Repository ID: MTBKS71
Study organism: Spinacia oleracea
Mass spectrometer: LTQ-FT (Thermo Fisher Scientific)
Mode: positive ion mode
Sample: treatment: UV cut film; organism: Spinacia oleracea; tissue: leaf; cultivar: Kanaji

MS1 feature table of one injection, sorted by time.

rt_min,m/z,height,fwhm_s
31.00,502.591,8.4e3,13
31.00,425.269,8.2e3,13
31.00,460.710,7.2e3,11
31.03,691.043,1.5e4,20
31.03,551.855,9.8e3,68
31.03,460.698,9.6e3,25
31.03,304.640,6.8e3,8
31.06,1382.036,9.6e3,58
31.10,691.005,1.2e4,7
31.10,552.809,9.5e3,7
31.10,625.277,9.2e3,37
31.10,394.867,7.4e3,19
31.13,1002.953,6.9e3,9
31.16,394.877,9.4e3,33
31.16,502.567,9.2e3,16
31.16,368.551,6.7e3,24
31.19,394.886,1.0e4,33
31.19,793.387,9.6e3,9
31.19,1002.752,7.2e3,26
31.22,789.761,1.1e4,11
31.22,827.463,1.0e4,20
31.22,425.262,9.8e3,39
31.22,827.966,9.5e3,20
31.22,249.206,7.8e3,41
31.22,839.377,7.2e3,15
31.22,368.560,6.9e3,30
31.25,1240.947,2.3e4,16
31.25,645.293,2.2e4,9
31.25,661.289,1.9e4,9
31.25,691.036,1.6e4,49
31.25,614.254,1.4e4,18
31.25,552.829,1.3e4,18
31.25,789.751,1.2e4,73
31.25,425.258,8.9e3,52
31.25,394.882,8.8e3,18
31.25,921.373,8.5e3,56
31.25,993.316,6.7e3,22
31.28,1240.696,1.9e4,13
31.28,1241.448,1.5e4,18
31.28,827.631,1.4e4,18
